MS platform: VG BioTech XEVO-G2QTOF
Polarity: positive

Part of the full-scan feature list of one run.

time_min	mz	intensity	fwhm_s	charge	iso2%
3.00	110.020	5.9e2	2	-	-
3.00	691.200	8.2e2	1	-	-
3.01	222.075	6.0e2	2	-	-
3.01	544.199	8.4e2	1	-	-
3.01	658.159	7.4e2	2	-	-
3.01	319.155	6.6e2	2	-	-
3.01	177.059	6.0e2	0	-	-
3.01	387.207	7.9e2	1	-	-
3.01	675.190	6.4e2	2	1	-
3.02	209.154	1.6e3	5	1	-
3.02	225.149	1.0e3	3	-	-
3.03	709.203	7.9e2	1	1	-
3.03	339.108	9.7e2	3	-	-
3.03	151.075	1.7e3	3	-	-
3.03	493.220	1.0e3	2	-	-
3.04	156.103	6.0e2	3	1	-
3.04	318.155	1.7e3	3	-	-
3.04	197.081	8.8e2	2	-	-
3.04	165.054	1.1e3	2	-	-
3.04	443.228	1.0e3	3	-	-
3.05	493.213	7.8e2	1	-	-
3.05	319.152	6.4e2	1	-	-
3.05	596.177	6.4e2	2	-	-
3.06	760.216	9.2e2	1	-	-
3.06	135.082	5.7e2	1	-	-
3.07	165.051	1.2e3	1	-	-
3.07	353.195	1.2e3	3	1	-
3.07	119.085	6.3e2	3	-	-
3.08	595.176	8.6e2	1	-	-
3.08	176.151	7.8e2	2	-	-
3.08	499.195	7.5e2	4	-	-
3.08	145.028	6.5e2	3	-	-
3.08	406.205	6.2e2	2	-	-
3.08	450.105	5.7e2	1	1	-
3.08	394.063	6.7e2	2	-	-
3.08	559.108	1.9e3	1	2	-
3.08	191.143	1.6e3	3	-	-
3.08	173.132	1.2e3	3	1	-
3.08	400.161	8.8e2	3	-	-
3.08	179.032	5.7e2	3	-	-
3.09	337.093	8.7e2	2	-	-
3.09	133.100	5.7e2	2	-	-
3.09	182.090	6.7e2	1	-	-
3.09	209.152	6.9e2	2	-	-
3.09	560.111	6.8e2	2	-	-
3.09	181.049	1.1e3	3	-	-
3.09	762.106	5.7e2	1	-	-
3.10	658.158	6.3e2	2	-	-
3.10	398.194	8.0e2	1	-	-
3.10	354.092	8.3e2	3	-	-
3.11	660.171	6.0e2	2	-	-
3.11	361.095	9.9e2	3	-	-
3.12	709.195	5.7e2	4	-	-
3.12	387.204	6.2e2	2	-	-
3.12	709.203	8.8e2	3	-	-
3.12	387.199	6.7e2	3	-	-
3.15	426.232	1.2e3	3	-	-
3.15	398.201	1.2e3	5	-	-
3.15	419.131	8.6e2	3	-	-
3.16	760.227	1.9e3	3	-	-
3.17	612.164	1.8e3	1	-	-
3.17	419.131	6.0e2	1	-	-
3.17	760.237	1.2e3	1	-	-
3.17	787.234	7.1e2	2	-	-
3.18	227.164	8.9e2	3	1	19
3.18	668.222	6.3e2	3	1	-
3.18	402.184	8.0e2	2	-	-
3.19	209.154	1.1e3	3	-	-
3.19	787.248	7.7e2	1	-	-
3.19	430.172	6.9e2	1	-	-
3.19	654.258	1.4e3	2	1	13
3.19	472.242	7.5e2	3	1	-
3.20	640.285	1.1e3	1	-	-
3.20	362.124	9.8e2	3	-	-
3.20	787.225	1.2e3	2	-	-
3.20	916.242	5.8e2	1	-	-
3.21	495.218	6.1e2	1	-	-
3.21	640.278	1.4e3	3	-	-
3.21	368.107	8.4e2	2	-	-
3.22	145.028	1.3e3	3	-	-
3.22	641.164	6.3e2	1	-	-
3.22	916.225	6.2e2	3	1	-
3.22	222.076	1.2e3	2	-	-
3.22	368.110	9.7e2	2	-	-
3.23	642.290	9.5e2	1	-	-
3.23	443.225	7.5e2	4	-	-
3.23	440.148	8.3e2	3	-	-
3.24	495.220	5.9e2	1	-	-
3.25	443.115	9.5e2	1	-	-
3.25	425.147	5.9e2	1	-	-
3.25	606.275	1.9e3	2	-	-
3.25	449.228	6.7e2	2	-	-
3.25	180.100	5.8e2	1	-	-
3.26	822.328	5.8e2	1	-	-
3.26	607.273	7.6e2	2	-	-
3.26	631.197	1.7e3	3	1	-
3.26	425.141	9.2e2	4	-	-
3.26	404.165	8.4e2	1	-	-
3.26	430.120	6.7e2	2	-	-
3.26	1033.855	6.1e2	1	2	-
